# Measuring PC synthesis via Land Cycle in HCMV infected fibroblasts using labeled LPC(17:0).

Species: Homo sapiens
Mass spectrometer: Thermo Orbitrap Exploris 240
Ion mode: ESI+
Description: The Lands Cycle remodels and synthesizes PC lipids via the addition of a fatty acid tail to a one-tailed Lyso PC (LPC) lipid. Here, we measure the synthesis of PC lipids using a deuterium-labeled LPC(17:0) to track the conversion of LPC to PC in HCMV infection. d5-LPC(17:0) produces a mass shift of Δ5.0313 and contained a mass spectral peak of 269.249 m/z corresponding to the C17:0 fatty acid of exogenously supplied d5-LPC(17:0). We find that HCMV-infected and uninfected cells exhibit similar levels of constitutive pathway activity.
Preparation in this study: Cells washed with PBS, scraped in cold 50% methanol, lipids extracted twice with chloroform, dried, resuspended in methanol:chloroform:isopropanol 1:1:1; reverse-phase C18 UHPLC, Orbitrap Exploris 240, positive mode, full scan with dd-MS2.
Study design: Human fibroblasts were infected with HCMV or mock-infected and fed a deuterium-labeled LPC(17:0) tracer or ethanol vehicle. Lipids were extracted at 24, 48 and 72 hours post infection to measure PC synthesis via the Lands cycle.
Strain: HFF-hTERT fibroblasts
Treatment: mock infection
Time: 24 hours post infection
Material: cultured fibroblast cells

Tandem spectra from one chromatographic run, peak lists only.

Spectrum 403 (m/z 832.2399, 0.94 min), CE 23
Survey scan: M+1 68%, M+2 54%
116.9228 5
128.9072 5
144.9243 5
202.0890 10
219.8046 5
221.0847 14
225.0432 5
239.0956 14
281.0515 11
299.0616 24
355.0697 100
359.0282 9
415.0373 13
426.7270 5
429.0893 15
499.4543 5
503.1062 6
816.9666 6

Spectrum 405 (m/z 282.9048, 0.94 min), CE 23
183.2106 100
199.7741 83
207.1119 83
228.9641 92

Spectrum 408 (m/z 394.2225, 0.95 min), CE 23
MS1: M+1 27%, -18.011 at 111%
194.1983 55
202.0890 100
227.8735 50
228.9662 71
232.0821 51

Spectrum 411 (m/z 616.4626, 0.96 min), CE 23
86.0805 66
105.9116 65
202.0658 100
345.3358 57
480.5024 73
506.3586 71

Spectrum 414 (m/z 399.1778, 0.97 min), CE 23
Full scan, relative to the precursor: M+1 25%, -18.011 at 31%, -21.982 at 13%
92.8816 2
202.0659 4
217.8163 3
228.9639 6
399.1776 100

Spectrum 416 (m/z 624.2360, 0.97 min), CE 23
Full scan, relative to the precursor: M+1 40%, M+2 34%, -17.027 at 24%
81.0141 63
91.1093 58
143.9502 69
175.9129 51
202.8329 52
208.8913 51
225.2295 63
228.9635 100
268.3225 65

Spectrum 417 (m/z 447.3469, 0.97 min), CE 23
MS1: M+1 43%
51.9811 42
54.0370 43
197.9055 42
202.0890 100
221.1235 40
345.0753 48
439.8835 48

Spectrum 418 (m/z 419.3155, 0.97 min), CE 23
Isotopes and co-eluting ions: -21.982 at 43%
52.0701 56
77.0313 51
202.0891 100
205.8542 55
271.8716 46
325.8338 50
352.0749 60
390.2672 53

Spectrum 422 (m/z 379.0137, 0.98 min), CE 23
110.1378 40
151.0435 48
178.0212 53
228.9658 100
305.9513 47
376.6793 51

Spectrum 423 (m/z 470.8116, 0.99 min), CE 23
52.9096 49
70.0583 56
96.0721 54
167.2084 46
187.0132 52
203.7748 53
228.9668 100
245.1680 48
261.1090 47

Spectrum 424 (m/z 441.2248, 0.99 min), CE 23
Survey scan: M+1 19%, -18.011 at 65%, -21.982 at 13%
52.9436 3
63.9652 4
276.1742 4
345.8686 4
374.3172 4
400.8210 3
441.2243 100

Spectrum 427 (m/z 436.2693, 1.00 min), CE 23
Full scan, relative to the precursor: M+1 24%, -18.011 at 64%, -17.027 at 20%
64.9544 99
103.9231 100
132.0469 94
146.8490 94
246.1099 88
359.8813 94

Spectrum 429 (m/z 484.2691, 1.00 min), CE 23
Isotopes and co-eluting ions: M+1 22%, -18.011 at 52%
70.9602 22
114.0981 24
122.9047 27
130.8545 24
183.8086 25
216.1783 25
228.9721 24
484.2751 100

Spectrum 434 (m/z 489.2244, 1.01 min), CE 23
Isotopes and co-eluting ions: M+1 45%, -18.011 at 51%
76.0250 6
146.1387 5
228.9604 8
265.7030 5
269.0992 5
473.0959 6
489.2249 100

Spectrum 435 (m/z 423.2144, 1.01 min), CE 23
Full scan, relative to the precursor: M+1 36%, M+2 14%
61.9130 6
120.8972 6
141.8834 6
228.9560 7
228.9691 19
423.2132 100

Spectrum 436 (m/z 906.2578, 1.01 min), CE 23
142.1616 22
163.9327 26
185.1052 21
202.0780 100
203.0828 19
228.9742 22
299.0629 31
355.0708 55
359.0297 26
429.0896 81
465.1906 24

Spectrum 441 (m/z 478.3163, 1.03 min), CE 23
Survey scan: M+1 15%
64.1667 19
80.0871 17
86.6860 18
93.3698 17
110.1934 17
127.3857 18
202.0780 100
228.9684 29

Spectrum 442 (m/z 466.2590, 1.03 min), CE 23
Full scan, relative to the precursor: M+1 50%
53.9878 29
82.0637 29
83.0361 25
93.0780 25
202.0780 100

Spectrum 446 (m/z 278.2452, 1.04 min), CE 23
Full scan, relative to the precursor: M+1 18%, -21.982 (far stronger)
54.8940 16
97.9126 19
127.1267 17
135.1090 16
202.0777 100
278.2457 38

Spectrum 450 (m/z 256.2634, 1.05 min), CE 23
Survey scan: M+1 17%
202.0774 1
256.2634 100

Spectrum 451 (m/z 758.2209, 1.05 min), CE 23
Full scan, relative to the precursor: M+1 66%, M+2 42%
131.9236 4
149.0451 9
164.8667 5
167.0555 7
202.0777 23
221.0843 21
225.0433 8
239.0951 13
248.9537 4
271.1999 5
281.0512 44
282.0530 5
295.1028 6
299.0617 100
341.0193 12
355.0703 48
357.0529 4
359.0289 33
415.0365 39
421.1981 4
429.0889 73
503.1076 53
676.9055 4

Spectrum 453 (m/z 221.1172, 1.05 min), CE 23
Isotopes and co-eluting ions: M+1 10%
90.9736 4
90.9766 20
143.8891 4
172.8741 4
202.0783 19
221.1173 100

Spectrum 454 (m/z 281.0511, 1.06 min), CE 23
180.8560 18
202.0780 100
281.0515 69

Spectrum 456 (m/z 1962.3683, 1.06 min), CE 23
154.8811 94
156.3524 78
231.5392 88
290.3677 88
401.0952 87
867.1547 76
867.2686 88
1342.7426 100

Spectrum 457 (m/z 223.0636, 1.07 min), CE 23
56.0726 13
72.9897 11
83.1056 13
84.9440 13
223.0637 100

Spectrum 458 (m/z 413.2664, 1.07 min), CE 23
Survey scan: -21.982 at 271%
60.9396 17
77.1087 16
93.9681 15
103.1322 15
160.1188 13
170.8416 14
228.9699 26
270.9688 16
328.9661 15
361.0470 15
413.2661 100

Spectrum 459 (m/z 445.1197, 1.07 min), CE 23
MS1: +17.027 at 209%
132.1263 67
215.1437 100
217.0588 69
359.0270 96

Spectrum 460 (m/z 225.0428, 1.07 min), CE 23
105.8707 19
109.9712 17
193.8085 21
225.0430 100

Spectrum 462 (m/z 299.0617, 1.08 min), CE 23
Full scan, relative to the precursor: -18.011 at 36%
55.9691 68
88.9074 90
228.9699 100
299.0623 88

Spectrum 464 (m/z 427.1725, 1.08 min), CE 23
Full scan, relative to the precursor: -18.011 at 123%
67.0662 17
228.9633 33
265.1287 20
297.0498 23
361.0757 19
427.1721 100
